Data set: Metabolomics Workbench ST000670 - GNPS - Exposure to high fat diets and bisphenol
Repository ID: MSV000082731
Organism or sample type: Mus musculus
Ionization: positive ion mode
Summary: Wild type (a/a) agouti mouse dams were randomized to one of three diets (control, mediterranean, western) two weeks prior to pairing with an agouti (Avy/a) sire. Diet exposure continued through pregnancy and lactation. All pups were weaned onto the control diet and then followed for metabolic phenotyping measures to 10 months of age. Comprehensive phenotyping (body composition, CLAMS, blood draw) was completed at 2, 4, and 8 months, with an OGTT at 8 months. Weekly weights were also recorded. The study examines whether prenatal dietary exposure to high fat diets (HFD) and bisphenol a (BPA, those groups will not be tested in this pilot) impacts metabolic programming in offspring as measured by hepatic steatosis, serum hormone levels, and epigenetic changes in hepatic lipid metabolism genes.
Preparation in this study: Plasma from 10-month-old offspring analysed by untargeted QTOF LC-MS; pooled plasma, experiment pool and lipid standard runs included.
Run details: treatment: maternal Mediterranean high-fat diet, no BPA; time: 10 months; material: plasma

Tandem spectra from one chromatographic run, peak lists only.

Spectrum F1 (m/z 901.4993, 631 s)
idx mz I
1 135.117 1
2 245.227 2
3 247.243 1
4 263.238 5
5 264.241 2
6 265.254 5
7 266.257 2
8 289.253 1
9 319.264 1
10 337.275 2
11 339.291 6
12 340.295 3
13 575.505 4
14 576.508 4
15 577.521 9
16 578.524 10
17 599.505 12
18 599.593 1
19 600.509 15
20 600.592 1
21 601.517 100
22 602.521 77
23 603.534 82
24 604.537 55
25 605.554 2
26 606.552 2
27 627.537 9
28 628.540 13
29 629.552 2
30 630.554 2
31 865.763 1
32 866.770 8
33 883.778 7
34 884.779 48
35 898.917 6

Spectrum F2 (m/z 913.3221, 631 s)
idx mz I
1 339.290 1
2 577.521 1
3 578.524 1
4 589.521 2
5 590.521 1
6 591.536 5
7 592.538 4
8 601.520 2
9 603.535 3
10 604.539 2
11 607.855 1
12 608.862 17
13 609.868 21
14 610.872 19
15 611.879 11
16 612.886 6
17 613.520 3
18 613.891 3
19 614.522 2
20 623.502 4
21 625.520 3
22 626.521 1
23 894.861 2
24 895.871 2
25 896.783 3
26 905.760 100
27 906.761 3
28 913.324 78

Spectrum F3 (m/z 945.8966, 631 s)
idx mz I
1 88.113 100
2 89.116 9
3 591.538 9
4 592.541 8
5 604.540 5
6 607.855 4
7 608.863 30
8 609.868 31
9 610.874 27
10 611.883 18
11 612.888 11
12 613.524 4
13 613.887 3
14 614.521 4
15 896.784 3
16 905.752 7
17 912.801 12
18 913.323 95
19 913.807 45

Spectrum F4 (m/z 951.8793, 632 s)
idx mz I
1 265.253 3
2 266.257 1
3 295.243 3
4 296.246 2
5 313.254 7
6 314.257 4
7 339.291 6
8 340.295 3
9 577.512 1
10 578.513 1
11 603.536 69
12 604.540 100
13 605.546 3
14 606.554 1
15 626.524 2
16 627.535 2
17 628.539 3
18 629.551 3
19 630.555 5
20 650.524 2
21 651.537 23
22 652.540 50
23 653.550 2
24 654.556 2
25 678.555 1
26 916.786 3
27 934.797 31
28 945.866 3
29 948.767 4

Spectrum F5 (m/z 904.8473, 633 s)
idx mz I
1 537.489 22
2 549.486 4
3 551.504 6
4 563.505 36
5 577.519 24
6 578.522 11
7 579.525 17
8 580.530 16
9 581.534 8
10 601.515 12
11 602.521 33
12 603.527 74
13 604.531 100
14 605.537 90
15 606.546 50
16 607.549 31
17 629.542 8
18 630.548 13
19 631.549 10
20 836.621 12
21 836.771 55
22 869.775 6
23 887.790 49

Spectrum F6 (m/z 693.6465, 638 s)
idx mz I
1 135.115 2
2 136.121 1
3 147.116 3
4 148.118 2
5 149.131 1
6 161.132 2
7 162.134 2
8 163.140 1
9 175.147 1
10 176.151 1
11 204.182 1
12 215.181 1
13 217.191 1
14 218.197 1
15 219.209 1
16 230.198 1
17 233.225 1
18 243.210 1
19 244.214 2
20 245.218 1
21 257.228 1
22 258.230 1
23 259.238 2
24 260.246 2
25 287.272 1
26 288.278 1
27 314.292 1
28 369.352 37
29 370.355 83
30 371.359 100
31 372.362 37
32 673.591 29
33 676.602 3

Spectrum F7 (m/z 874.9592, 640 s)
idx mz I
1 239.238 2
2 263.236 2
3 265.250 3
4 339.292 2
5 575.504 100
6 576.508 7
7 577.519 79
8 578.522 3
9 601.519 74
10 602.521 4
11 603.536 28
12 604.541 2
13 787.604 2
14 839.739 2
15 857.758 12

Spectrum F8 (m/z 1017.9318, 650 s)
idx mz I
1 135.115 1
2 147.115 1
3 161.132 1
4 175.146 1
5 189.163 1
6 203.179 1
7 215.180 1
8 243.209 1
9 257.226 1
10 265.253 1
11 369.351 51
12 561.487 1
13 575.507 4
14 577.519 9
15 589.518 6
16 591.533 40
17 593.548 6
18 603.534 18
19 605.547 3
20 617.549 12
21 619.558 1
22 647.574 1
23 649.588 2
24 729.660 1
25 737.701 2
26 873.790 1
27 890.816 53
28 935.807 1
29 1017.936 100

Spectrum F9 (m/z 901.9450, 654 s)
idx mz I
1 577.520 2
2 578.526 1
3 579.531 1
4 599.504 2
5 600.514 1
6 601.519 16
7 602.523 30
8 603.535 29
9 604.539 15
10 605.552 2
11 627.533 2
12 628.534 1
13 883.774 100
14 884.779 6

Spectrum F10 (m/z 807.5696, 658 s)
idx mz I
1 184.072 19
2 185.076 3
3 381.361 1
4 403.240 1
5 478.274 1
6 478.322 1
7 478.390 46
8 747.577 1
9 790.792 1
10 807.573 100

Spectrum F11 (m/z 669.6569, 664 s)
idx mz I
1 135.116 2
2 147.116 2
3 149.132 1
4 161.132 2
5 175.148 1
6 243.210 2
7 244.213 1
8 259.242 1
9 369.353 73
10 370.356 100

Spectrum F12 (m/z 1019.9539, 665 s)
idx mz I
1 135.117 1
2 147.116 1
3 161.132 1
4 175.147 1
5 215.178 1
6 233.225 1
7 243.209 1
8 257.226 1
9 259.241 1
10 287.271 1
11 369.351 48
12 561.526 1
13 563.533 1
14 565.555 23
15 575.503 5
16 589.555 15
17 591.572 1
18 603.538 1
19 617.586 1
20 649.593 1
21 651.600 1
22 731.670 2
23 737.696 4
24 845.793 2
25 862.821 12
26 937.821 3
27 1019.952 100

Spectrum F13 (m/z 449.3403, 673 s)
idx mz I
1 59.063 100
2 59.088 3
3 88.120 1
4 89.120 2
5 102.127 5
6 149.022 33
7 149.045 3
8 173.057 4
9 177.048 8
10 194.039 9
11 195.019 22
12 195.037 5
13 195.053 15
14 205.088 7
15 218.925 3
16 219.056 31
17 219.086 9
18 237.023 2
19 237.034 1
20 237.061 8
21 237.098 3
22 278.955 1
23 279.093 65
24 279.164 10
25 279.226 4
26 303.981 5
27 366.173 6
28 369.301 3
29 449.337 43

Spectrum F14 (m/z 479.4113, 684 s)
idx mz I
1 88.113 100
2 89.116 21
3 391.283 1
4 413.270 1
5 464.375 2

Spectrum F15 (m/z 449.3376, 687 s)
idx mz I
1 59.062 23
2 175.109 2
3 239.176 2
4 247.243 1
5 366.171 2
6 383.332 100
7 449.340 18

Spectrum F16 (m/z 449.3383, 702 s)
idx mz I
1 59.062 14
2 189.017 1
3 301.141 7
4 397.934 1
5 413.267 100
6 449.342 14

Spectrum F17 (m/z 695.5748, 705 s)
idx mz I
1 149.024 26
2 167.034 2
3 279.160 1
4 327.231 6
5 391.284 4
6 407.251 1
7 408.256 1
8 579.542 1
9 580.540 32
10 695.574 100

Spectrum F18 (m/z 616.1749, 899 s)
idx mz I
1 102.128 1
2 498.152 2
3 556.168 1
4 557.164 14
5 565.334 1
6 599.381 1
7 599.435 2
8 616.177 100

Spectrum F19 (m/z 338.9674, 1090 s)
idx mz I
1 98.976 22
2 112.924 3
3 114.962 4
4 155.050 4
5 158.996 10
6 172.943 4
7 176.025 4
8 177.006 19
9 190.954 4
10 195.017 50
11 195.035 8
12 198.988 6
13 208.964 11
14 209.038 3
15 210.956 4
16 234.180 7
17 236.934 4
18 237.029 28
19 237.066 4
20 238.118 5
21 250.981 9
22 253.008 6
23 256.131 3
24 256.964 5
25 272.953 3
26 274.975 38
27 277.012 10
28 278.979 3
29 279.049 6
30 279.074 7
31 279.126 4
32 292.986 100
33 296.957 3
34 311.005 8
35 335.031 9
36 338.969 71
